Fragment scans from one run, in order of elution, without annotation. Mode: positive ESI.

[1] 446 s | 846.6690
1) 788.615 <100>
2) 846.663 <27>
3) 820.619 <17>
4) 184.073 <15>
5) 762.596 <3>
6) 791.624 <2>

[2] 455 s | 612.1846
1) 575.502 <100>
2) 339.289 <50>
3) 311.259 <41>
4) 610.540 <34>
5) 612.185 <24>
6) 610.180 <19>
7) 355.070 <16>
8) 577.508 <11>
9) 313.275 <11>
10) 337.274 <10>

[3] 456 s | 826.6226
1) 822.638 <100>
2) 826.632 <74>
3) 184.074 <32>
4) 811.604 <19>
5) 811.668 <6>
6) 763.582 <3>
7) 814.626 <3>
8) 639.591 <3>
9) 681.584 <2>

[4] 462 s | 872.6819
1) 824.646 <100>
2) 814.630 <82>
3) 184.073 <23>
4) 765.542 <5>
5) 641.550 <3>

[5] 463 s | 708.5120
1) 708.512 <100>
2) 663.453 <70>
3) 607.391 <32>
4) 601.519 <31>
5) 551.328 <22>
6) 495.266 <19>
7) 339.290 <19>
8) 337.274 <16>
9) 636.554 <9>
10) 619.532 <6>

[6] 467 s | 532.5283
1) 532.534 <100>
2) 151.097 <94>
3) 515.410 <89>
4) 143.017 <53>
5) 329.213 <51>
6) 347.221 <7>
7) 333.296 <6>
8) 89.062 <5>
9) 133.092 <4>
10) 319.285 <3>

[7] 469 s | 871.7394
1) 813.683 <100>
2) 840.644 <95>
3) 184.073 <30>
4) 871.737 <14>

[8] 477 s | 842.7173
1) 792.669 <100>
2) 810.600 <75>
3) 842.712 <58>
4) 630.616 <48>
5) 264.269 <38>
6) 184.073 <36>
7) 810.668 <26>
8) 612.604 <15>
9) 766.653 <6>
10) 282.278 <5>

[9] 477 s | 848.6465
1) 848.650 <100>
2) 790.630 <29>
3) 842.657 <19>
4) 184.073 <17>
5) 842.718 <7>
6) 792.669 <3>
7) 789.567 <2>
8) 766.654 <2>
9) 810.595 <1>
10) 784.578 <1>

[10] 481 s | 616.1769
1) 577.519 <100>
2) 339.289 <50>
3) 313.274 <49>
4) 612.559 <23>
5) 616.175 <17>
6) 595.528 <5>
7) 265.254 <2>
8) 575.695 <2>

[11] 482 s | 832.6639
1) 824.653 <100>
2) 832.662 <96>
3) 184.073 <13>
4) 773.510 <7>
5) 649.516 <6>
6) 765.596 <2>

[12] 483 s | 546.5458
1) 151.098 <100>
2) 546.545 <72>
3) 449.334 <41>
4) 449.366 <32>
5) 333.307 <29>
6) 369.347 <25>
7) 133.083 <18>
8) 89.063 <17>
9) 324.327 <12>
10) 149.021 <5>

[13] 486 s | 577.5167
1) 577.520 <100>
2) 413.267 <98>
3) 429.374 <84>
4) 413.299 <15>
5) 301.141 <13>
6) 165.092 <11>
7) 396.271 <8>
8) 175.113 <8>
9) 429.320 <6>
10) 303.235 <5>

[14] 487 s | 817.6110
1) 809.614 <100>
2) 184.073 <67>
3) 668.606 <27>
4) 806.578 <20>
5) 786.602 <16>
6) 750.572 <12>
7) 185.076 <8>
8) 626.584 <7>
9) 626.522 <4>
10) 806.651 <3>

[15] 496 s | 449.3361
1) 413.266 <100>
2) 59.063 <67>
3) 436.347 <35>
4) 149.022 <34>
5) 391.285 <24>
6) 449.335 <18>
7) 301.149 <14>
8) 279.156 <6>
9) 167.025 <5>
10) 436.426 <4>

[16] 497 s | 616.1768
1) 616.180 <100>
2) 569.435 <79>
3) 250.252 <24>
4) 478.380 <23>
5) 515.414 <19>
6) 557.169 <11>
7) 329.214 <11>
8) 569.490 <8>
9) 532.428 <6>
10) 264.274 <5>

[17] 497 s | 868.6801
1) 868.676 <100>
2) 850.670 <81>
3) 184.073 <23>
4) 666.640 <23>
5) 648.628 <13>
6) 810.609 <6>
7) 662.606 <3>
8) 810.581 <3>
9) 850.580 <2>
10) 664.585 <2>

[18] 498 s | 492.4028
1) 429.375 <100>
2) 102.127 <85>
3) 492.404 <54>
4) 363.175 <39>
5) 475.295 <36>
6) 419.234 <26>
7) 165.088 <20>
8) 251.045 <20>
9) 60.084 <13>
10) 307.108 <12>

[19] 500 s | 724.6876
1) 688.622 <100>
2) 656.593 <47>
3) 688.529 <20>
4) 724.692 <13>
5) 630.573 <4>
6) 59.063 <3>
7) 630.595 <3>
8) 341.309 <3>
9) 688.478 <2>
10) 356.223 <2>

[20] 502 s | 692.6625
1) 616.601 <100>
2) 692.664 <71>
3) 634.614 <30>
4) 262.252 <27>
5) 634.510 <19>
6) 598.591 <13>
7) 59.062 <11>
8) 250.254 <11>
9) 264.268 <9>
10) 657.575 <7>

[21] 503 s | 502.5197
1) 149.024 <100>
2) 391.284 <20>
3) 167.033 <11>
4) 279.157 <8>
5) 502.515 <6>
6) 191.068 <2>
7) 209.082 <2>
8) 121.030 <2>

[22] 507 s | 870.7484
1) 794.683 <100>
2) 870.744 <52>
3) 794.606 <19>
4) 184.073 <10>
5) 264.268 <9>
6) 812.606 <7>
7) 632.635 <4>
8) 614.621 <4>
9) 811.558 <3>
10) 783.588 <3>

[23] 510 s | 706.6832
1) 706.681 <100>
2) 670.609 <61>
3) 680.662 <41>
4) 59.063 <19>
5) 663.452 <6>
6) 630.614 <3>
7) 495.270 <3>
8) 551.334 <2>
9) 604.611 <2>
10) 607.391 <2>

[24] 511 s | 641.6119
1) 630.618 <100>
2) 264.267 <46>
3) 606.552 <44>
4) 340.295 <11>
5) 342.307 <10>
6) 339.288 <10>
7) 612.607 <10>
8) 341.302 <10>
9) 282.278 <7>
10) 429.372 <6>

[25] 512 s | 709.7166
1) 709.716 <100>
2) 630.617 <98>
3) 88.113 <32>
4) 648.628 <29>
5) 645.600 <25>
6) 264.268 <20>
7) 604.600 <17>
8) 612.603 <11>
9) 645.539 <11>
10) 622.615 <9>

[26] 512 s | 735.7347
1) 369.350 <100>
2) 735.732 <77>
3) 722.605 <50>
4) 88.113 <27>
5) 630.615 <18>
6) 687.572 <11>
7) 648.625 <8>
8) 319.227 <7>
9) 264.268 <6>
10) 184.073 <5>

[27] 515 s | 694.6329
1) 671.557 <100>
2) 579.535 <81>
3) 671.613 <78>
4) 694.634 <30>
5) 369.351 <28>
6) 687.571 <27>
7) 631.625 <23>
8) 687.528 <17>
9) 631.569 <13>
10) 666.598 <8>

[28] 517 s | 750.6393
1) 739.635 <100>
2) 750.640 <93>
3) 703.563 <63>
4) 726.633 <31>
5) 369.351 <27>
6) 739.556 <9>
7) 727.567 <7>
8) 739.536 <6>
9) 726.567 <5>
10) 726.676 <4>

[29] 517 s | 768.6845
1) 763.625 <100>
2) 758.570 <44>
3) 758.222 <37>
4) 184.073 <10>
5) 768.680 <7>
6) 616.173 <5>
7) 750.648 <5>
8) 429.092 <4>
9) 703.568 <4>
10) 503.105 <4>

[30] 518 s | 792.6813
1) 786.598 <100>
2) 792.670 <19>
3) 184.073 <17>
4) 763.629 <5>
5) 758.563 <3>
6) 493.391 <3>
7) 645.618 <2>

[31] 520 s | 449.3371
1) 59.062 <100>
2) 449.336 <70>
3) 436.343 <45>
4) 391.282 <37>
5) 149.023 <21>
6) 279.157 <9>
7) 167.035 <7>
8) 279.093 <5>
9) 59.086 <2>
10) 436.278 <2>

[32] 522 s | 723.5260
1) 690.635 <100>
2) 370.355 <51>
3) 369.351 <45>
4) 723.531 <44>
5) 701.548 <43>
6) 668.653 <18>
7) 650.650 <15>
8) 88.113 <10>
9) 333.205 <7>
10) 618.621 <7>

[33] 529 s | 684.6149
1) 684.621 <100>
2) 149.025 <6>
3) 205.086 <5>
4) 666.699 <4>
5) 666.624 <4>
6) 313.145 <4>
7) 616.182 <4>
8) 313.208 <3>
9) 643.311 <3>
10) 313.162 <3>

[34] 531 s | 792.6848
1) 788.610 <100>
2) 647.634 <20>
3) 792.681 <17>
4) 184.073 <12>
5) 727.563 <11>
6) 88.112 <4>
7) 310.309 <2>

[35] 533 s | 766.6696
1) 725.544 <100>
2) 766.669 <26>
3) 357.203 <10>
4) 725.620 <8>
5) 724.620 <6>
6) 88.112 <4>
7) 701.549 <3>

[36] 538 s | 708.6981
1) 708.696 <100>
2) 673.628 <50>
3) 59.063 <14>
4) 632.633 <4>
5) 706.427 <1>
6) 575.501 <1>
7) 411.344 <1>
8) 264.267 <1>

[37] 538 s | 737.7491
1) 737.747 <100>
2) 708.695 <34>
3) 88.113 <24>
4) 632.632 <19>
5) 650.643 <8>
6) 264.268 <5>
7) 384.370 <3>
8) 383.368 <2>
9) 708.609 <2>
10) 614.614 <1>

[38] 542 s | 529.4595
1) 529.462 <100>
2) 235.169 <11>
3) 219.176 <10>
4) 203.122 <4>
5) 259.173 <3>
6) 233.191 <3>
7) 487.442 <3>
8) 443.129 <3>
9) 417.330 <3>
10) 512.359 <2>

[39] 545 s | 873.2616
1) 846.693 <100>
2) 786.601 <32>
3) 184.073 <29>
4) 830.701 <14>
5) 759.573 <8>
6) 873.267 <7>
7) 788.613 <3>
8) 830.566 <3>
9) 846.600 <2>

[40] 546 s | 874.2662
1) 786.600 <100>
2) 184.072 <64>
3) 872.709 <47>
4) 787.602 <47>
5) 846.694 <40>
6) 874.267 <17>
7) 830.695 <8>
8) 185.074 <8>
9) 815.627 <6>
10) 872.761 <5>

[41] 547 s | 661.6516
1) 626.612 <100>
2) 661.650 <10>
3) 346.336 <9>
4) 360.353 <9>
5) 643.598 <3>

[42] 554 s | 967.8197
1) 957.817 <100>
2) 967.819 <75>
3) 184.073 <15>
4) 855.734 <7>
5) 890.779 <4>
6) 957.722 <4>
7) 880.710 <2>
8) 575.505 <2>
9) 685.563 <2>

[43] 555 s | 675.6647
1) 640.628 <100>
2) 360.352 <56>
3) 675.664 <14>
4) 642.280 <12>
5) 642.478 <6>
6) 641.691 <6>
7) 658.640 <6>
8) 642.668 <4>
9) 641.913 <4>
10) 642.072 <4>

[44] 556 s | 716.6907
1) 703.694 <100>
2) 716.692 <99>
3) 680.619 <94>
4) 59.063 <47>
5) 703.567 <5>

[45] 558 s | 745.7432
1) 711.565 <100>
2) 734.566 <41>
3) 734.642 <32>
4) 88.113 <28>
5) 369.349 <23>
6) 184.073 <11>
7) 696.597 <9>
8) 365.212 <8>
9) 671.583 <6>
10) 367.336 <6>

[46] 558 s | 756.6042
1) 756.608 <100>
2) 696.585 <24>
3) 711.566 <23>
4) 355.251 <11>
5) 734.564 <9>
6) 745.711 <7>
7) 369.352 <7>
8) 373.261 <7>
9) 734.637 <6>
10) 745.636 <5>

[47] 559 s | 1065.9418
1) 391.285 <100>
2) 640.629 <70>
3) 881.759 <69>
4) 916.797 <31>
5) 601.519 <27>
6) 1065.944 <25>
7) 599.504 <24>
8) 675.666 <23>
9) 149.023 <14>
10) 279.160 <8>

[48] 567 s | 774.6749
1) 760.582 <100>
2) 774.677 <41>
3) 184.074 <27>
4) 709.557 <15>
5) 88.113 <11>
6) 369.352 <3>
7) 760.661 <3>

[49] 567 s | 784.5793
1) 784.583 <100>
2) 760.583 <47>
3) 774.673 <44>
4) 184.073 <25>
5) 709.550 <7>
6) 687.566 <2>
7) 756.551 <2>
8) 185.074 <1>
9) 709.628 <1>
10) 367.308 <1>

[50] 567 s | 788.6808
1) 784.583 <100>
2) 788.676 <74>
3) 184.073 <53>
4) 760.583 <26>
5) 774.674 <22>
6) 491.410 <18>
7) 601.514 <8>
8) 599.501 <7>
9) 771.657 <6>
10) 489.390 <4>

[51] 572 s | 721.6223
1) 721.625 <100>
2) 685.554 <44>
3) 712.642 <42>
4) 712.569 <41>
5) 495.439 <23>
6) 59.062 <17>
7) 439.378 <16>
8) 467.412 <15>
9) 551.504 <10>
10) 369.354 <7>

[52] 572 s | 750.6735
1) 750.676 <100>
2) 721.625 <81>
3) 88.113 <34>
4) 685.556 <26>
5) 721.485 <26>
6) 712.577 <23>
7) 712.645 <22>
8) 439.382 <12>
9) 495.439 <10>
10) 523.468 <6>

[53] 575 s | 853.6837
1) 838.682 <100>
2) 838.628 <87>
3) 853.687 <86>
4) 817.609 <46>
5) 821.665 <19>
6) 573.493 <14>
7) 184.073 <12>
8) 773.548 <10>
9) 601.517 <10>
10) 779.516 <9>

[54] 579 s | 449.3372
1) 413.266 <100>
2) 59.063 <50>
3) 436.338 <31>
4) 149.023 <25>
5) 391.284 <20>
6) 449.336 <18>
7) 301.140 <11>
8) 413.294 <7>
9) 279.154 <5>
10) 436.364 <2>

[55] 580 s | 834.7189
1) 760.586 <100>
2) 769.632 <66>
3) 805.558 <36>
4) 184.073 <31>
5) 834.719 <31>
6) 805.690 <23>
7) 575.503 <18>
8) 577.519 <13>
9) 775.526 <7>
10) 413.267 <6>

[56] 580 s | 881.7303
1) 845.663 <100>
2) 864.709 <61>
3) 881.739 <59>
4) 864.761 <27>
5) 847.687 <15>
6) 591.498 <15>
7) 836.619 <12>
8) 599.505 <9>
9) 573.487 <9>
10) 834.604 <7>

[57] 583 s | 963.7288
1) 925.783 <100>
2) 963.731 <26>
3) 603.538 <14>
4) 920.825 <9>
5) 920.733 <5>
6) 885.806 <3>
7) 903.803 <3>
8) 921.322 <2>
9) 655.496 <2>
10) 291.231 <2>

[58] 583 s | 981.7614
1) 963.727 <100>
2) 964.734 <57>
3) 925.785 <19>
4) 981.759 <14>
5) 291.232 <12>
6) 655.492 <11>
7) 347.259 <4>
8) 656.497 <4>
9) 429.092 <3>
10) 355.071 <3>

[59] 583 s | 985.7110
1) 985.711 <100>
2) 964.733 <78>
3) 963.736 <46>
4) 981.756 <23>
5) 925.785 <15>
6) 655.495 <15>
7) 982.279 <14>
8) 981.811 <11>
9) 980.281 <11>
10) 980.764 <10>

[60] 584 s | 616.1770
1) 149.023 <100>
2) 616.175 <24>
3) 391.284 <17>
4) 167.035 <8>
5) 279.158 <5>
6) 209.080 <2>
7) 557.158 <2>
8) 121.028 <2>

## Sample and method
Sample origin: Mus musculus
Preparation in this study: Plasma from 10-month-old offspring analysed by untargeted QTOF LC-MS; pooled plasma, experiment pool and lipid standard runs included.
Sample: treatment: maternal Mediterranean diet plus BPA; time: 10 months; material: plasma
Project: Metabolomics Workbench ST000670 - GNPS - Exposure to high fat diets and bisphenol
